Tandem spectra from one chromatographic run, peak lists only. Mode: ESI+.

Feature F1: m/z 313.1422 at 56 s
pic 313.146 / 500
pic 296.220 / 112
pic 296.212 / 187
pic 210.881 / 32
pic 205.082 / 451
pic 149.023 / 999
pic 119.089 / 142
pic 118.084 / 142
pic 99.014 / 43
pic 91.055 / 705

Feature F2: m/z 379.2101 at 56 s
pic 362.254 / 999
pic 326.236 / 525
pic 258.963 / 656
pic 257.006 / 67
pic 256.960 / 83
pic 251.196 / 263
pic 214.954 / 896
pic 196.947 / 146
pic 192.879 / 115
pic 149.022 / 518

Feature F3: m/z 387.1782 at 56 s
pic 387.178 / 712
pic 360.204 / 233
pic 346.182 / 999
pic 328.216 / 222
pic 327.081 / 278
pic 231.249 / 140
pic 230.243 / 279
pic 195.038 / 257
pic 116.967 / 100
pic 105.070 / 330

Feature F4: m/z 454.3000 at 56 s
pic 454.297 / 999
pic 437.329 / 72
pic 437.253 / 116
pic 437.227 / 72
pic 413.264 / 94
pic 400.980 / 69
pic 350.214 / 91
pic 260.256 / 75
pic 149.022 / 162
pic 101.059 / 277

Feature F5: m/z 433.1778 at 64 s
pic 433.182 / 999
pic 416.330 / 193
pic 416.264 / 230
pic 416.213 / 774
pic 388.182 / 350
pic 282.148 / 119
pic 195.036 / 306
pic 135.083 / 210
pic 120.091 / 201
pic 119.086 / 912

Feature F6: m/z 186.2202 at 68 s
pic 186.219 / 999
pic 157.971 / 142
pic 123.081 / 84
pic 98.964 / 150
pic 71.088 / 191
pic 56.897 / 28

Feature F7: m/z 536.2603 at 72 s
pic 536.259 / 340
pic 519.240 / 999
pic 519.133 / 34
pic 413.157 / 30
pic 399.182 / 150
pic 281.064 / 46
pic 279.120 / 176
pic 133.065 / 119
pic 129.051 / 37
pic 105.071 / 242

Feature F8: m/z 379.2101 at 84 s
pic 379.215 / 385
pic 362.251 / 819
pic 344.245 / 389
pic 326.234 / 999
pic 308.219 / 173
pic 276.978 / 178
pic 258.958 / 165
pic 256.965 / 165
pic 214.954 / 631
pic 149.024 / 231

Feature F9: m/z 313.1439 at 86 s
pic 313.144 / 421
pic 296.204 / 30
pic 267.930 / 56
pic 205.085 / 181
pic 160.108 / 22
pic 159.118 / 22
pic 149.023 / 999
pic 119.092 / 91
pic 118.083 / 56
pic 91.055 / 801

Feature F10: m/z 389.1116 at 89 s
pic 389.109 / 22
pic 371.058 / 206
pic 281.051 / 101
pic 225.042 / 28
pic 223.060 / 125
pic 207.035 / 83
pic 195.036 / 999
pic 149.048 / 33
pic 134.980 / 47
pic 116.968 / 295

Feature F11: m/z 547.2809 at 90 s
pic 547.281 / 999
pic 545.539 / 8
pic 530.376 / 60
pic 487.036 / 16
pic 427.011 / 14
pic 404.233 / 13
pic 292.230 / 8
pic 133.085 / 10
pic 119.088 / 11
pic 59.062 / 179

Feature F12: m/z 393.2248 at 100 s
pic 376.255 / 841
pic 358.224 / 336
pic 333.008 / 360
pic 332.970 / 342
pic 332.954 / 225
pic 310.972 / 261
pic 274.938 / 327
pic 271.942 / 569
pic 261.146 / 311
pic 149.024 / 999

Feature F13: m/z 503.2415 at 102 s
pic 503.243 / 999
pic 440.333 / 81
pic 383.192 / 51
pic 383.179 / 49
pic 369.171 / 80
pic 249.111 / 51
pic 133.065 / 50
pic 119.085 / 334
pic 119.049 / 42
pic 105.072 / 180

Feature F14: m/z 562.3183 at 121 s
pic 562.316 / 999
pic 532.330 / 31
pic 517.257 / 556
pic 397.205 / 39
pic 397.162 / 51
pic 383.186 / 52
pic 263.128 / 66
pic 133.066 / 28
pic 119.085 / 214
pic 105.071 / 27

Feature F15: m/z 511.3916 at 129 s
pic 509.722 / 40
pic 493.348 / 469
pic 434.274 / 24
pic 328.294 / 60
pic 185.077 / 265
pic 184.074 / 999
pic 125.000 / 54
pic 105.111 / 61
pic 104.108 / 236
pic 86.098 / 41

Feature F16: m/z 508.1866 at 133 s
pic 491.298 / 999
pic 491.272 / 141
pic 473.319 / 124
pic 463.125 / 123
pic 435.236 / 331
pic 379.161 / 519
pic 371.094 / 245
pic 355.072 / 143
pic 281.054 / 160
pic 267.042 / 124

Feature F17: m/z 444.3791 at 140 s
pic 444.379 / 999
pic 427.322 / 367
pic 409.254 / 217
pic 399.247 / 651
pic 347.319 / 97
pic 315.177 / 256
pic 299.163 / 154
pic 151.098 / 114
pic 59.073 / 137
pic 59.062 / 661

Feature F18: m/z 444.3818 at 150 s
pic 444.379 / 999
pic 427.315 / 598
pic 409.302 / 67
pic 399.251 / 258
pic 384.214 / 87
pic 364.339 / 141
pic 347.318 / 89
pic 315.176 / 246
pic 299.156 / 89
pic 59.063 / 543

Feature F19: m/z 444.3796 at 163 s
pic 444.379 / 999
pic 427.317 / 253
pic 427.295 / 51
pic 399.247 / 224
pic 364.340 / 45
pic 347.315 / 92
pic 315.181 / 134
pic 299.168 / 72
pic 199.073 / 73
pic 59.063 / 470

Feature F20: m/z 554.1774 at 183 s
pic 554.177 / 188
pic 537.148 / 76
pic 519.140 / 43
pic 371.102 / 999
pic 355.069 / 781
pic 297.083 / 56
pic 281.052 / 218
pic 266.999 / 162
pic 223.064 / 250
pic 207.032 / 85

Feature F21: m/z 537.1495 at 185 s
pic 504.113 / 306
pic 477.122 / 239
pic 457.368 / 350
pic 417.159 / 502
pic 372.900 / 211
pic 371.099 / 999
pic 355.070 / 746
pic 282.052 / 642
pic 281.048 / 823
pic 195.036 / 286

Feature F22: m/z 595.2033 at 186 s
pic 595.201 / 999
pic 561.302 / 23
pic 535.266 / 23
pic 515.396 / 28
pic 472.918 / 27
pic 432.966 / 26
pic 414.947 / 101
pic 410.771 / 40
pic 401.200 / 74
pic 59.063 / 460

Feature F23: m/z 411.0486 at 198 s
pic 411.046 / 235
pic 351.306 / 397
pic 351.044 / 27
pic 262.157 / 46
pic 217.017 / 999
pic 195.035 / 215
pic 150.026 / 34
pic 149.024 / 59
pic 116.966 / 38
pic 115.076 / 25

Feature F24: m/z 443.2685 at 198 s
pic 443.266 / 999
pic 426.315 / 63
pic 408.253 / 37
pic 401.254 / 28
pic 383.245 / 147
pic 328.292 / 24
pic 327.220 / 251
pic 323.228 / 23
pic 309.210 / 878

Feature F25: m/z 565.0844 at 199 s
pic 565.084 / 121
pic 371.055 / 999
pic 353.043 / 23
pic 329.006 / 129
pic 311.000 / 28
pic 268.946 / 22
pic 195.036 / 269
pic 116.968 / 26

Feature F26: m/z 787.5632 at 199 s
pic 787.560 / 909
pic 727.540 / 372
pic 653.507 / 87
pic 635.493 / 54
pic 461.283 / 33
pic 443.267 / 999
pic 401.264 / 59
pic 383.250 / 96
pic 327.220 / 54
pic 309.209 / 175

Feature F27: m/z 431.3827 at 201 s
pic 431.384 / 999
pic 312.298 / 59
pic 244.189 / 120
pic 237.083 / 871
pic 228.195 / 95
pic 227.165 / 40
pic 211.171 / 49
pic 195.035 / 514
pic 163.148 / 42
pic 116.967 / 108

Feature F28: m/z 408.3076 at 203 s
pic 408.305 / 810
pic 391.348 / 167
pic 391.288 / 152
pic 362.306 / 296
pic 266.170 / 296
pic 250.178 / 999
pic 221.175 / 887
pic 206.157 / 152
pic 195.121 / 149
pic 149.023 / 649

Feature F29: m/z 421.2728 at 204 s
pic 404.247 / 369
pic 404.138 / 208
pic 376.255 / 178
pic 338.977 / 190
pic 330.164 / 281
pic 275.017 / 319
pic 257.003 / 501
pic 198.958 / 235
pic 185.078 / 230
pic 169.027 / 999

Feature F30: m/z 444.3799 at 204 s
pic 444.383 / 999
pic 427.309 / 131
pic 409.277 / 18
pic 399.252 / 74
pic 364.330 / 28
pic 347.313 / 36
pic 328.218 / 23
pic 315.187 / 20
pic 310.218 / 37
pic 59.062 / 643

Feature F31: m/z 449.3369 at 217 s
pic 449.339 / 999
pic 195.038 / 49
pic 116.969 / 15
pic 59.063 / 747

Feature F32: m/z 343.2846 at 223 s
pic 343.285 / 872
pic 326.317 / 119
pic 284.296 / 71
pic 240.232 / 999
pic 239.003 / 131
pic 231.159 / 308
pic 163.075 / 324
pic 119.035 / 426
pic 101.024 / 709
pic 59.063 / 152

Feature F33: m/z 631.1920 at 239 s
pic 631.193 / 999
pic 448.120 / 232
pic 374.099 / 584
pic 373.101 / 503
pic 372.102 / 445
pic 371.100 / 181
pic 358.069 / 498
pic 357.069 / 444
pic 356.071 / 403
pic 355.069 / 167

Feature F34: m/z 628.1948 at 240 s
pic 628.195 / 534
pic 445.120 / 248
pic 429.089 / 135
pic 371.100 / 999
pic 355.070 / 824
pic 341.019 / 169
pic 297.083 / 69
pic 281.051 / 167
pic 267.000 / 138
pic 223.064 / 208

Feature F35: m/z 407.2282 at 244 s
pic 407.225 / 740
pic 390.278 / 153
pic 362.258 / 178
pic 354.264 / 191
pic 346.976 / 130
pic 326.231 / 135
pic 295.104 / 336
pic 182.978 / 999
pic 164.967 / 739
pic 136.973 / 705

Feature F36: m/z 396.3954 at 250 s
pic 396.395 / 365
pic 379.307 / 21
pic 379.214 / 215
pic 351.238 / 25
pic 261.150 / 47
pic 249.075 / 45
pic 149.023 / 365
pic 113.133 / 25
pic 101.060 / 112
pic 59.063 / 999

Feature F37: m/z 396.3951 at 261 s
pic 396.394 / 364
pic 379.212 / 168
pic 261.148 / 48
pic 249.074 / 30
pic 149.023 / 304
pic 113.132 / 26
pic 101.060 / 85
pic 59.063 / 999

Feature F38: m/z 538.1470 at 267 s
pic 538.145 / 270
pic 521.118 / 361
pic 503.106 / 99
pic 415.036 / 36
pic 299.062 / 242
pic 297.083 / 94
pic 281.052 / 772
pic 225.044 / 125
pic 223.064 / 999
pic 207.032 / 412

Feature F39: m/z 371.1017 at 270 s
pic 371.101 / 610
pic 355.070 / 999
pic 310.978 / 186
pic 268.264 / 144
pic 267.000 / 639
pic 250.969 / 151
pic 195.035 / 312
pic 116.968 / 153
pic 73.048 / 170
pic 59.062 / 289

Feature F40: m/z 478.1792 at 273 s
pic 478.178 / 263
pic 371.102 / 999
pic 355.071 / 698
pic 299.062 / 77
pic 297.083 / 302
pic 281.052 / 661
pic 266.999 / 227
pic 223.064 / 243
pic 221.085 / 207
pic 207.032 / 161

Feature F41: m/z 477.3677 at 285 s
pic 477.368 / 999
pic 460.272 / 147
pic 442.324 / 94
pic 417.159 / 66
pic 416.989 / 63
pic 416.970 / 148
pic 380.327 / 65
pic 363.316 / 93
pic 195.038 / 103
pic 59.063 / 560

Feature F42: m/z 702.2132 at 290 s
pic 702.214 / 999
pic 667.178 / 135
pic 445.121 / 423
pic 429.090 / 438
pic 371.102 / 599
pic 355.071 / 659
pic 341.018 / 272
pic 281.051 / 174
pic 267.000 / 107
pic 223.064 / 138

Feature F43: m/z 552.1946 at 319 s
pic 552.195 / 363
pic 445.120 / 571
pic 429.089 / 449
pic 371.101 / 245
pic 355.071 / 380
pic 341.018 / 300
pic 313.114 / 177
pic 281.052 / 620
pic 223.064 / 999
pic 207.032 / 428

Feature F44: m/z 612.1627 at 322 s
pic 612.163 / 616
pic 595.137 / 247
pic 505.088 / 87
pic 373.081 / 88
pic 355.070 / 848
pic 299.062 / 217
pic 297.083 / 646
pic 281.051 / 999
pic 223.064 / 289
pic 207.032 / 108

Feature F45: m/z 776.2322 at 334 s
pic 776.232 / 999
pic 741.194 / 147
pic 503.108 / 137
pic 445.121 / 215
pic 429.089 / 187
pic 371.102 / 376
pic 355.070 / 398
pic 341.019 / 135
pic 281.052 / 141
pic 223.063 / 56

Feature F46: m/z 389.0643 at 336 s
pic 389.066 / 60
pic 371.056 / 185
pic 195.037 / 999
pic 134.979 / 39
pic 116.968 / 251

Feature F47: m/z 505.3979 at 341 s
pic 505.398 / 999
pic 470.351 / 16
pic 444.976 / 73
pic 408.354 / 74
pic 391.337 / 65
pic 195.031 / 64
pic 59.063 / 341

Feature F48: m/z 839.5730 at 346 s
pic 839.574 / 125
pic 822.547 / 104
pic 579.534 / 999

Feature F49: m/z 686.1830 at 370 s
pic 686.182 / 999
pic 429.089 / 126
pic 373.081 / 45
pic 371.101 / 597
pic 355.070 / 759
pic 341.018 / 50
pic 297.082 / 94
pic 281.051 / 205
pic 266.999 / 91
pic 223.063 / 115

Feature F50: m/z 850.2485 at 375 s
pic 850.249 / 999
pic 815.215 / 130
pic 503.106 / 47
pic 445.119 / 172
pic 429.089 / 152
pic 371.101 / 291
pic 355.070 / 377
pic 341.018 / 93
pic 281.052 / 82
pic 266.999 / 32

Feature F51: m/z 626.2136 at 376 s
pic 626.216 / 960
pic 445.122 / 336
pic 429.090 / 224
pic 371.102 / 999
pic 355.070 / 846
pic 341.018 / 220
pic 297.081 / 99
pic 281.052 / 264
pic 266.999 / 158
pic 223.064 / 200

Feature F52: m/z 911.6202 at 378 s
pic 911.618 / 173
pic 717.590 / 999
pic 184.073 / 164

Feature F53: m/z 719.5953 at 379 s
pic 719.596 / 999
pic 701.583 / 14
pic 186.078 / 41
pic 185.077 / 106
pic 184.074 / 365

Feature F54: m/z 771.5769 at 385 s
pic 771.577 / 248
pic 754.557 / 131
pic 582.543 / 999
pic 581.539 / 250
pic 580.537 / 379
pic 579.535 / 44

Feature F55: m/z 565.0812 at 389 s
pic 565.085 / 91
pic 371.055 / 999
pic 353.045 / 23
pic 329.007 / 114
pic 310.998 / 42
pic 268.952 / 23
pic 195.036 / 259
pic 116.969 / 22

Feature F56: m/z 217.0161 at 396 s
pic 217.018 / 999
pic 175.985 / 100
pic 173.080 / 213
pic 157.976 / 43
pic 155.071 / 165
pic 133.976 / 64
pic 115.963 / 50
pic 111.044 / 110
pic 98.977 / 48
pic 55.058 / 56

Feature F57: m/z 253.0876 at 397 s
pic 253.089 / 122
pic 195.036 / 999
pic 152.988 / 23
pic 134.979 / 46
pic 116.968 / 537
pic 114.952 / 24
pic 59.063 / 378

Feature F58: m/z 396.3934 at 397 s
pic 396.398 / 421
pic 379.217 / 593
pic 378.341 / 57
pic 261.154 / 94
pic 249.075 / 116
pic 149.022 / 834
pic 115.079 / 60
pic 113.131 / 97
pic 101.060 / 292
pic 59.063 / 999

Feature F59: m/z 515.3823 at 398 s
pic 515.380 / 999
pic 498.219 / 37
pic 454.985 / 51
pic 454.968 / 35
pic 374.994 / 21
pic 321.250 / 115
pic 195.029 / 23
pic 59.062 / 197

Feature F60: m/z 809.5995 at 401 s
pic 809.596 / 111
pic 792.575 / 175
pic 722.479 / 47
pic 579.534 / 999

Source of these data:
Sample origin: Homo sapiens
Sample: method: positive mode; run type: standard; material: lipid standards
Dataset: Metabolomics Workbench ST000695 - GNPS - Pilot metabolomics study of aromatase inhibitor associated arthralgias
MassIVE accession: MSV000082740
